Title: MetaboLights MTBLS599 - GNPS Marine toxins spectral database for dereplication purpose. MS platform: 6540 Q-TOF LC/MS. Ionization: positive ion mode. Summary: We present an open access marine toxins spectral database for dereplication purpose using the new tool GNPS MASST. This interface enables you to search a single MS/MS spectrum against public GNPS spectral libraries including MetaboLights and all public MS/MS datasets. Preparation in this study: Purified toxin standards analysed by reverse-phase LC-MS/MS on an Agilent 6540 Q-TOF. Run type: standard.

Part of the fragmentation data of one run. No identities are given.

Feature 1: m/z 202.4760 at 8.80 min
mz <- c(60.080, 62.928, 64.926, 67.053, 69.069, 70.064, 71.048, 71.085, 73.027, 77.038, 79.053, 81.069, 84.959, 87.043, 89.059, 90.975, 91.053, 95.084, 96.927, 109.100, 133.085, 140.916)
abundance <- c(7, 100, 50, 10, 11, 17, 8, 9, 15, 19, 11, 7, 21, 14, 53, 7, 11, 7, 7, 7, 14, 14)

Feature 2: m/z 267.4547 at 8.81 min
mz <- c(60.080, 62.928, 64.926, 67.054, 69.069, 70.064, 71.049, 71.085, 73.028, 77.038, 79.053, 81.069, 84.959, 85.100, 87.043, 89.059, 91.053, 93.069, 133.085, 140.917, 170.927, 214.916)
abundance <- c(9, 100, 40, 10, 8, 12, 10, 10, 15, 16, 9, 8, 22, 7, 12, 45, 10, 7, 8, 12, 6, 23)

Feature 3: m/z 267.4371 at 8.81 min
mz <- c(60.080, 62.928, 64.927, 65.038, 67.053, 69.069, 70.065, 71.084, 73.028, 77.038, 79.053, 81.069, 84.959, 87.044, 89.059, 91.053, 93.067, 95.084, 96.926, 133.085, 140.915, 214.916)
abundance <- c(8, 100, 51, 6, 12, 9, 13, 10, 12, 12, 8, 9, 36, 12, 42, 12, 6, 6, 5, 14, 11, 25)

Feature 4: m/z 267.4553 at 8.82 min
mz <- c(62.928, 64.927, 65.038, 67.053, 69.069, 70.065, 71.084, 72.936, 73.028, 77.037, 79.054, 80.052, 81.069, 84.959, 87.043, 89.059, 91.053, 93.067, 96.926, 133.084, 140.916, 214.916)
abundance <- c(100, 39, 6, 12, 7, 11, 7, 7, 13, 8, 8, 5, 6, 24, 10, 38, 7, 5, 7, 10, 14, 20)

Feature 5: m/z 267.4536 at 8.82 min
mz <- c(62.928, 64.926, 67.053, 69.069, 70.065, 71.049, 71.084, 72.936, 73.028, 73.064, 77.038, 79.053, 81.069, 84.959, 87.043, 89.059, 91.053, 95.084, 96.926, 133.084, 140.916, 214.916)
abundance <- c(100, 34, 5, 7, 9, 6, 6, 7, 11, 5, 10, 6, 7, 20, 13, 31, 9, 5, 6, 8, 13, 20)

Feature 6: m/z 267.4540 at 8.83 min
mz <- c(60.080, 62.928, 64.926, 65.038, 67.053, 70.064, 71.049, 71.085, 73.027, 77.037, 79.053, 80.053, 81.070, 84.959, 87.043, 89.059, 91.053, 94.065, 133.085, 140.915, 170.927, 214.916)
abundance <- c(6, 100, 40, 4, 8, 11, 5, 6, 10, 11, 6, 5, 6, 25, 10, 34, 7, 4, 10, 10, 5, 21)

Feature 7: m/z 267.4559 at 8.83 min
mz <- c(60.080, 62.928, 64.927, 67.053, 69.069, 70.065, 71.085, 72.936, 73.027, 77.037, 79.053, 80.052, 81.069, 84.958, 87.043, 89.059, 91.054, 95.084, 96.927, 133.086, 140.916, 214.917)
abundance <- c(5, 100, 41, 8, 4, 8, 8, 8, 9, 11, 5, 6, 6, 24, 8, 26, 6, 6, 5, 6, 8, 20)

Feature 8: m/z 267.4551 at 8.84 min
mz <- c(62.928, 64.927, 67.053, 69.069, 70.063, 71.049, 71.085, 72.936, 73.028, 73.065, 77.038, 79.052, 84.959, 87.043, 89.059, 91.053, 96.926, 112.899, 133.085, 140.917, 214.916)
abundance <- c(100, 36, 8, 4, 6, 5, 7, 6, 10, 7, 11, 5, 21, 10, 36, 6, 5, 5, 7, 12, 16)

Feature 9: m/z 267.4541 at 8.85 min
mz <- c(62.928, 64.926, 65.038, 67.054, 69.068, 70.065, 71.084, 72.937, 73.027, 77.038, 79.052, 81.070, 84.959, 87.043, 89.059, 91.054, 95.084, 96.926, 133.086, 140.917, 156.887, 214.916)
abundance <- c(100, 39, 5, 6, 7, 11, 6, 6, 9, 11, 5, 5, 29, 11, 31, 8, 6, 6, 10, 10, 6, 26)

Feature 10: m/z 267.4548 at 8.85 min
mz <- c(62.928, 64.926, 67.053, 70.064, 71.084, 72.936, 73.028, 77.038, 79.053, 81.069, 84.959, 87.044, 89.059, 91.053, 96.927, 131.070, 133.085, 140.916, 214.917)
abundance <- c(100, 38, 7, 5, 6, 9, 12, 10, 5, 6, 27, 7, 34, 8, 7, 5, 11, 11, 22)

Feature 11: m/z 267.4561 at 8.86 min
mz <- c(62.928, 64.926, 65.038, 67.053, 70.065, 71.048, 71.929, 72.936, 73.027, 73.046, 77.039, 79.052, 81.068, 84.959, 87.044, 89.059, 91.054, 133.085, 140.915, 214.916)
abundance <- c(100, 36, 5, 7, 7, 5, 5, 6, 5, 4, 9, 4, 4, 26, 8, 28, 7, 8, 9, 15)

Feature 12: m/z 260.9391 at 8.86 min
mz <- c(62.929, 64.926, 67.053, 70.064, 71.048, 71.085, 71.930, 72.936, 73.027, 77.039, 79.053, 80.053, 81.070, 84.959, 87.044, 89.059, 91.053, 96.926, 102.068, 133.085, 140.915, 214.916)
abundance <- c(100, 40, 5, 8, 6, 5, 5, 10, 6, 14, 7, 5, 5, 26, 12, 36, 7, 5, 5, 11, 10, 17)

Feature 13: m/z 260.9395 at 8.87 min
mz <- c(62.928, 64.926, 67.053, 69.069, 70.065, 71.085, 72.936, 73.027, 77.038, 79.053, 81.070, 84.959, 87.043, 89.059, 91.054, 96.926, 133.088, 140.916, 214.916)
abundance <- c(100, 45, 5, 4, 8, 6, 12, 8, 8, 7, 6, 22, 11, 30, 7, 6, 5, 10, 15)

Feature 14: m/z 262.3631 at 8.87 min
mz <- c(62.928, 64.926, 65.038, 67.053, 69.069, 70.065, 71.929, 72.937, 73.028, 73.063, 77.037, 79.053, 80.052, 84.959, 87.043, 89.059, 91.053, 93.070, 133.084, 140.916, 214.916)
abundance <- c(100, 34, 5, 8, 5, 6, 6, 9, 7, 5, 10, 5, 5, 22, 7, 25, 8, 5, 9, 8, 16)

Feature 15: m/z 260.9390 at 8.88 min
mz <- c(62.928, 64.927, 65.038, 67.053, 70.064, 71.049, 71.084, 72.937, 73.028, 77.038, 79.054, 84.959, 87.044, 89.059, 91.053, 93.069, 95.084, 102.066, 133.085, 140.916, 156.889, 214.916)
abundance <- c(100, 48, 4, 7, 5, 5, 6, 11, 9, 11, 6, 22, 8, 35, 6, 5, 4, 5, 9, 9, 5, 16)

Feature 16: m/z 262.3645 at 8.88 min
mz <- c(62.928, 64.927, 65.038, 67.053, 71.048, 71.086, 71.927, 72.937, 73.028, 77.038, 79.053, 84.959, 87.043, 89.059, 91.054, 95.084, 102.066, 106.065, 112.899, 133.084, 140.915, 214.916)
abundance <- c(100, 43, 6, 7, 5, 6, 4, 12, 8, 13, 5, 26, 8, 33, 7, 6, 5, 5, 6, 11, 7, 14)

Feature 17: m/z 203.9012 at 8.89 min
mz <- c(62.929, 64.927, 67.053, 71.049, 71.085, 72.936, 73.027, 77.038, 84.959, 87.043, 89.059, 91.053, 93.068, 133.085, 140.915)
abundance <- c(100, 39, 5, 5, 7, 8, 8, 8, 21, 9, 28, 6, 5, 8, 5)

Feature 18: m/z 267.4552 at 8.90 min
mz <- c(62.928, 64.927, 67.053, 69.069, 70.065, 72.937, 73.028, 77.038, 79.054, 80.052, 84.959, 87.043, 89.059, 91.053, 106.062, 133.084, 140.916, 214.916)
abundance <- c(100, 45, 5, 5, 5, 11, 7, 6, 5, 7, 15, 6, 26, 6, 4, 6, 7, 11)

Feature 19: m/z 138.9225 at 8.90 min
mz <- c(62.929, 64.927, 65.038, 67.053, 69.069, 70.065, 71.049, 71.928, 72.937, 73.028, 77.038, 79.054, 81.069, 84.959, 87.043, 89.059, 91.054, 95.084, 96.927, 107.070, 133.084)
abundance <- c(100, 42, 7, 8, 5, 7, 5, 4, 12, 7, 10, 8, 6, 21, 10, 28, 7, 4, 4, 4, 5)

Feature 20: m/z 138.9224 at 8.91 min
mz <- c(62.928, 64.927, 67.053, 69.070, 70.064, 71.048, 71.928, 72.936, 73.027, 77.038, 79.053, 80.052, 81.069, 84.959, 87.043, 89.059, 91.053, 133.086)
abundance <- c(100, 37, 6, 4, 6, 6, 5, 10, 8, 9, 6, 6, 5, 17, 8, 20, 7, 6)

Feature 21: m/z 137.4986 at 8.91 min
mz <- c(62.928, 64.927, 67.054, 69.070, 70.065, 71.049, 71.085, 71.928, 72.936, 73.027, 77.038, 79.054, 80.052, 81.069, 84.959, 87.043, 89.059, 91.054, 133.084)
abundance <- c(100, 41, 5, 5, 7, 6, 5, 5, 9, 9, 12, 6, 4, 4, 16, 10, 24, 5, 5)

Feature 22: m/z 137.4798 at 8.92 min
mz <- c(62.928, 64.927, 67.054, 69.068, 70.064, 71.049, 71.085, 71.929, 72.936, 73.027, 77.037, 84.959, 87.043, 89.059, 91.053, 95.083, 133.085)
abundance <- c(100, 41, 6, 4, 6, 6, 5, 6, 12, 9, 11, 12, 8, 26, 8, 4, 6)

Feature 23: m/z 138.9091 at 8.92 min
mz <- c(62.922, 64.920, 65.032, 67.046, 70.058, 71.043, 71.921, 72.929, 73.021, 73.056, 77.031, 79.046, 80.040, 81.062, 84.951, 87.035, 89.050, 90.966, 91.045, 97.055, 133.072)
abundance <- c(100, 51, 5, 5, 8, 4, 6, 10, 9, 5, 14, 7, 4, 7, 19, 9, 20, 4, 6, 5, 7)

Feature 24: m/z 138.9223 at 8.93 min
mz <- c(62.928, 64.926, 67.052, 69.070, 70.065, 71.049, 71.085, 72.936, 73.028, 77.038, 79.054, 84.959, 89.059, 91.054, 133.084)
abundance <- c(100, 38, 4, 4, 4, 6, 5, 13, 8, 13, 5, 16, 21, 6, 6)

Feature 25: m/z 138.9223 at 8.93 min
mz <- c(62.928, 64.927, 67.054, 70.064, 71.049, 72.936, 73.028, 77.038, 79.053, 80.050, 84.959, 87.043, 89.059, 91.054, 105.069, 106.065)
abundance <- c(100, 47, 7, 6, 6, 9, 7, 15, 7, 5, 16, 6, 23, 8, 4, 5)

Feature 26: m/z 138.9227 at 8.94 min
mz <- c(62.928, 64.926, 65.038, 70.064, 71.048, 71.929, 72.937, 73.028, 77.038, 79.054, 80.054, 81.070, 84.959, 87.044, 89.059, 91.053)
abundance <- c(100, 39, 6, 4, 5, 4, 10, 7, 12, 4, 4, 6, 14, 5, 18, 5)

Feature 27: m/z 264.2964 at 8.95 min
mz <- c(62.928, 64.927, 67.053, 69.069, 70.064, 71.928, 72.937, 73.027, 77.038, 81.070, 84.958, 87.044, 89.059, 91.053, 95.084, 133.085, 214.917)
abundance <- c(100, 46, 5, 5, 6, 4, 8, 8, 10, 4, 15, 5, 19, 6, 4, 4, 5)

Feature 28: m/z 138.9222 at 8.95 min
mz <- c(62.928, 64.926, 65.038, 67.053, 70.065, 71.048, 71.928, 72.936, 73.028, 77.037, 84.959, 87.043, 89.059, 91.054, 93.069)
abundance <- c(100, 53, 4, 7, 6, 5, 6, 7, 7, 15, 12, 9, 21, 5, 5)

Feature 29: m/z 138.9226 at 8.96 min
mz <- c(62.929, 64.927, 67.053, 69.068, 70.064, 71.049, 71.928, 72.937, 73.027, 77.038, 79.053, 84.959, 87.044, 89.059, 91.053, 93.068, 106.064, 112.898)
abundance <- c(100, 48, 6, 5, 5, 5, 5, 7, 5, 11, 8, 12, 4, 16, 6, 4, 5, 4)

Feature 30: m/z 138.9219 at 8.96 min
mz <- c(62.928, 64.927, 65.038, 67.053, 69.069, 71.049, 72.936, 73.028, 77.038, 79.054, 80.050, 84.959, 87.043, 89.059, 91.053, 133.085)
abundance <- c(100, 39, 5, 5, 5, 7, 10, 7, 11, 7, 5, 10, 5, 16, 7, 5)

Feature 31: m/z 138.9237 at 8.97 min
mz <- c(62.929, 64.927, 67.054, 70.065, 71.929, 72.936, 73.027, 77.037, 79.053, 84.959, 87.043, 89.060, 91.054, 133.085)
abundance <- c(100, 44, 5, 8, 4, 10, 8, 11, 6, 8, 6, 13, 6, 5)

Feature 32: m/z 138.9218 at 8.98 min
mz <- c(62.929, 64.926, 65.037, 67.053, 70.066, 71.048, 71.085, 71.927, 72.936, 77.038, 79.053, 81.068, 84.959, 87.044, 89.059, 90.976, 91.053, 93.069, 95.084, 133.086)
abundance <- c(100, 50, 4, 7, 7, 4, 4, 5, 10, 11, 6, 4, 12, 9, 16, 6, 10, 6, 4, 4)

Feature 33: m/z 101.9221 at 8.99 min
mz <- c(62.928, 64.927, 67.053, 69.033, 70.065, 71.929, 72.936, 73.028, 77.038, 81.069, 84.959, 87.043, 89.058, 90.976, 91.053)
abundance <- c(100, 41, 4, 6, 5, 5, 11, 5, 11, 4, 14, 7, 12, 5, 5)

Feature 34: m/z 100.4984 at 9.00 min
mz <- c(62.929, 64.927, 67.054, 70.064, 72.936, 73.027, 77.038, 79.054, 81.070, 84.959, 89.059, 90.975, 91.052, 93.070)
abundance <- c(100, 43, 7, 5, 8, 4, 12, 5, 4, 10, 13, 5, 5, 5)

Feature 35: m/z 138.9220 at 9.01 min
mz <- c(62.928, 64.927, 65.038, 67.054, 70.065, 71.929, 72.936, 77.038, 84.960, 89.059, 90.975, 91.054)
abundance <- c(100, 34, 5, 6, 5, 6, 11, 9, 8, 11, 4, 8)

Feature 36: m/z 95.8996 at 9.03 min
mz <- c(62.928, 64.926, 65.038, 67.054, 67.933, 69.070, 70.065, 71.928, 72.936, 73.027, 77.038, 79.053, 81.069, 84.959, 89.058, 90.975, 91.053)
abundance <- c(100, 48, 7, 4, 5, 5, 6, 4, 10, 4, 10, 5, 5, 6, 11, 4, 6)

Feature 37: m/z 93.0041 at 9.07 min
mz <- c(62.928, 64.927, 65.038, 67.053, 67.936, 70.065, 71.929, 72.936, 77.038, 79.054, 80.052, 81.070, 84.958, 89.059, 90.976, 91.054)
abundance <- c(100, 43, 5, 6, 4, 7, 5, 12, 16, 9, 4, 5, 9, 10, 8, 6)

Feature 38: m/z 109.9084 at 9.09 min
mz <- c(62.928, 64.926, 65.038, 67.053, 70.065, 71.929, 72.936, 77.038, 79.053, 84.959, 89.059, 90.975, 91.053)
abundance <- c(100, 44, 4, 6, 6, 6, 5, 15, 6, 10, 5, 6, 9)

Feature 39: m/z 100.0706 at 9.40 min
mz <- c(62.928, 64.927, 67.053, 71.926, 72.936, 77.038, 84.959, 90.976)
abundance <- c(100, 45, 6, 4, 5, 12, 5, 5)

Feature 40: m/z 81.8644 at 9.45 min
mz <- c(62.928, 64.926, 65.038, 72.936, 77.038, 79.054)
abundance <- c(100, 47, 5, 7, 10, 5)

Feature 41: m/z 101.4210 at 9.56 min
mz <- c(62.928, 64.926, 65.038, 67.053, 72.936, 77.037, 79.054, 80.947, 84.958, 89.058, 90.975, 91.053)
abundance <- c(100, 41, 5, 5, 6, 16, 5, 5, 5, 5, 10, 6)

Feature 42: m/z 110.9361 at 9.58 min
mz <- c(62.923, 64.921, 65.032, 67.047, 69.065, 71.923, 72.929, 77.031, 84.952, 89.052, 90.968, 91.046, 107.040)
abundance <- c(100, 47, 8, 6, 5, 7, 5, 17, 5, 6, 6, 6, 11)

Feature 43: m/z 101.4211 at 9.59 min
mz <- c(62.928, 64.926, 67.053, 72.936, 77.038, 79.054, 89.059, 90.975, 91.053, 93.068)
abundance <- c(100, 40, 7, 7, 17, 7, 5, 8, 6, 5)

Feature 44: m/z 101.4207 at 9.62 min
mz <- c(62.928, 64.926, 67.053, 71.929, 72.937, 77.038, 79.054, 80.947, 84.959, 90.975, 91.053)
abundance <- c(100, 53, 6, 6, 5, 13, 7, 5, 7, 10, 12)

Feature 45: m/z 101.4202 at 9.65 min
mz <- c(62.928, 64.926, 65.037, 70.064, 72.936, 77.038, 79.053, 90.975, 91.053)
abundance <- c(100, 46, 7, 5, 11, 18, 5, 7, 9)

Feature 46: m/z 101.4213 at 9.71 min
mz <- c(62.928, 64.926, 65.039, 67.053, 70.065, 72.936, 77.038, 79.053, 90.975, 91.054)
abundance <- c(100, 39, 7, 6, 4, 7, 13, 8, 12, 10)

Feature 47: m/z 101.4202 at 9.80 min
mz <- c(62.928, 64.926, 70.065, 72.936, 77.038, 79.054, 90.975, 91.053, 95.085, 97.064)
abundance <- c(100, 45, 5, 9, 21, 6, 9, 8, 5, 5)

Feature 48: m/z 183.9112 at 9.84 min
mz <- c(62.928, 64.927, 65.037, 67.053, 72.936, 77.037, 79.054, 87.046, 89.060, 90.976, 91.053, 107.048)
abundance <- c(100, 47, 10, 9, 6, 17, 8, 5, 10, 14, 8, 6)

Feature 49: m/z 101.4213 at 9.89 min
mz <- c(62.928, 64.926, 65.037, 67.933, 72.937, 77.038, 79.053, 82.064, 90.975, 91.053)
abundance <- c(100, 38, 5, 5, 8, 20, 8, 6, 10, 10)

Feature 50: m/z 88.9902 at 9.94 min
mz <- c(62.928, 64.926, 65.037, 67.053, 73.028, 77.038, 79.053)
abundance <- c(100, 55, 10, 9, 7, 22, 9)

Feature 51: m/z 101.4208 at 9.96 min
mz <- c(62.928, 64.926, 67.053, 67.935, 71.929, 72.937, 77.038, 79.054, 80.948, 90.975, 91.053)
abundance <- c(100, 36, 6, 5, 7, 5, 17, 7, 5, 10, 11)

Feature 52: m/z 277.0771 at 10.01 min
mz <- c(62.928, 64.927, 77.038, 79.053, 90.975, 91.054, 93.069, 95.085, 139.915)
abundance <- c(100, 43, 15, 5, 12, 7, 5, 6, 5)
